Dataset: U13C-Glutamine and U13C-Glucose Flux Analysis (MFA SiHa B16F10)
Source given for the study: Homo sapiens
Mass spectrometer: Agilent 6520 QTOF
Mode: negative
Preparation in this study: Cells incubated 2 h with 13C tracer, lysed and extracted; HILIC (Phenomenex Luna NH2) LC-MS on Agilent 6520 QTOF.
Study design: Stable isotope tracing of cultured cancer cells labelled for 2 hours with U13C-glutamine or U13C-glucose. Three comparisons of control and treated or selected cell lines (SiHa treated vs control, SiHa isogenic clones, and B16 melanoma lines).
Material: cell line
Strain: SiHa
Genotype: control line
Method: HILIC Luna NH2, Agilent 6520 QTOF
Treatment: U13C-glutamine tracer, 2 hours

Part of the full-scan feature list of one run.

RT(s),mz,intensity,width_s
812,306.084,1.8e4,18
815,150.060,9.0e3,22
816,133.052,2.7e4,19
816,342.080,1.9e4,19
816,369.079,6.6e3,21
816,359.046,5.4e3,19
816,131.047,4.9e3,26
817,320.099,3.7e4,17
817,168.028,3.0e4,27
817,364.062,1.1e4,19
817,347.097,1.1e4,17
817,318.091,8.1e3,12
818,151.064,2.3e5,23
818,149.057,4.3e4,22
818,128.037,2.4e4,23
818,337.064,8.8e3,19
818,323.107,8.4e3,18
818,318.094,6.9e3,19
818,345.088,4.4e3,22
818,340.074,4.3e3,16
819,146.047,1.9e5,23
819,173.045,3.3e4,30
819,325.115,2.2e4,17
819,538.112,3.4e3,16
820,315.082,1.7e4,17
820,171.039,6.1e3,29
825,213.037,4.1e3,22
825,208.021,3.6e3,30
828,279.009,3.5e3,21
834,662.101,1.2e4,22
835,540.054,1.9e4,22
835,145.099,8.1e3,67
836,221.061,5.7e3,20
838,562.035,7.5e3,21
839,188.940,6.5e3,35
841,116.963,7.2e3,81
844,156.950,4.4e3,79
846,194.939,5.9e3,80
847,122.968,5.4e3,31
870,122.984,9.3e3,25
870,483.094,3.7e3,18
872,78.960,7.4e3,23
873,168.043,3.7e4,23
873,244.059,1.0e4,23
873,521.079,6.0e3,16
873,356.024,5.1e3,26
873,167.035,4.6e3,22
874,242.080,3.3e4,22
874,182.059,1.7e4,22
874,96.970,1.6e4,23
874,278.047,1.4e4,23
874,461.113,4.8e3,17
875,95.963,4.4e3,22
876,275.123,7.6e3,18
886,174.956,6.2e3,112
889,286.912,5.2e3,26
893,232.925,2.1e4,27
895,208.934,4.0e3,38
895,233.924,3.7e3,31
908,330.058,4.5e3,25
909,350.040,7.9e3,30
909,657.123,6.5e3,20
909,260.089,4.8e3,25
909,258.921,4.6e3,66
910,272.089,4.5e4,23
910,311.093,4.0e4,23
910,635.142,2.4e4,17
910,288.066,7.2e3,23
910,228.099,6.1e3,24
911,306.077,1.1e6,23
911,344.032,2.5e4,27
911,143.046,1.2e4,24
911,254.077,6.0e3,26
911,160.007,4.2e3,23
912,328.058,6.3e4,26
912,651.115,8.7e3,17
912,128.036,8.1e3,23
912,488.027,4.0e3,21
913,366.017,6.5e3,35
913,673.098,5.1e3,18
913,177.034,4.6e3,25
913,310.087,4.3e3,27
914,273.092,6.1e3,26
915,318.077,7.1e3,26
920,660.131,1.1e4,14
924,353.049,3.1e5,17
925,375.031,5.1e3,17
925,604.991,5.1e3,18
926,267.092,5.2e3,12
928,263.006,8.0e3,51
931,155.947,5.1e3,110
932,239.060,4.0e3,15
932,310.902,3.5e3,67
933,292.892,7.6e3,65
934,154.948,4.1e4,114
934,136.937,1.0e4,112
934,286.912,3.7e3,19
935,172.958,6.5e4,113
935,231.094,4.3e3,6
936,248.973,7.4e3,32
936,173.958,7.3e3,114
936,203.069,4.3e3,17
937,1040.039,8.3e3,4
937,336.898,6.7e3,54
937,202.072,5.6e3,13
937,966.003,5.4e3,4
940,188.057,1.8e4,13
940,176.047,6.1e3,11
941,189.056,5.7e3,13
942,174.042,1.2e5,8
942,130.052,1.7e4,10
943,175.044,2.7e4,120
943,161.046,1.0e4,6
946,161.051,8.9e3,7
946,174.963,5.7e3,22
946,344.038,4.4e3,23
946,272.095,3.6e3,5
947,232.018,3.4e3,14
948,210.036,6.5e3,12
948,210.922,4.7e3,24
949,207.077,7.9e3,24
952,613.144,5.8e3,21
952,194.947,4.8e3,22
954,119.031,1.9e4,26
955,133.021,8.6e4,20
955,115.011,2.1e4,23
955,136.944,8.3e3,22
955,117.024,6.5e3,17
956,137.035,5.5e4,20
956,71.021,4.6e3,21
957,116.969,4.7e3,17
958,136.032,1.2e4,22
959,629.063,7.2e3,19
959,303.043,7.0e3,15
961,241.009,1.0e4,9
962,628.060,3.5e4,19
962,302.542,3.2e4,14
963,606.078,2.3e5,22
963,644.033,2.6e4,19
963,494.052,6.1e3,20
963,650.041,4.6e3,20
964,241.006,9.9e3,11
964,666.016,6.7e3,20
965,563.073,1.4e4,21
965,173.961,6.5e3,10
965,240.005,4.7e3,9
965,132.943,3.9e3,24
966,236.995,1.6e4,17
966,336.906,8.7e3,22
966,155.954,4.1e3,22
966,240.010,4.1e3,15
967,587.032,1.0e4,18
968,603.006,8.9e3,20
969,565.050,7.4e4,19
969,425.084,2.2e4,18
969,314.971,7.3e3,23
969,522.045,3.4e3,19
970,318.984,4.7e3,24
971,307.083,6.1e3,13
971,282.026,5.6e3,15
972,194.940,4.4e3,9
973,248.974,6.5e3,78
975,274.893,5.1e3,17
976,259.023,1.2e4,22
976,252.915,1.0e4,10
976,216.984,7.6e3,14
976,404.045,4.3e3,11
976,334.865,3.5e3,16
978,289.036,4.0e3,13
978,188.963,3.8e3,14
978,266.943,3.8e3,13
978,198.957,3.7e3,17
979,288.950,1.1e4,12
979,366.928,4.9e3,14
980,290.872,4.6e3,16
980,266.940,4.6e3,11
980,350.841,3.8e3,16
983,174.953,7.0e3,11
984,354.045,6.8e3,25
986,323.030,4.7e3,22
990,346.056,1.0e4,21
990,165.020,4.2e3,16
991,121.031,4.4e3,18
996,286.912,4.5e3,33
998,112.938,6.0e3,18
998,194.937,5.5e3,22
998,240.872,3.5e3,16
1002,194.934,5.8e3,7
1008,671.081,3.5e3,21
1009,633.126,8.6e3,20
1010,649.100,1.0e4,21
1010,208.935,3.4e3,94
1012,611.145,6.2e4,22
1012,305.069,1.7e4,21
1013,263.006,1.4e4,36
1014,306.077,7.2e4,56
1014,370.020,8.4e3,20
1014,343.072,7.2e3,17
1014,272.090,6.4e3,31
1015,616.161,5.0e3,23
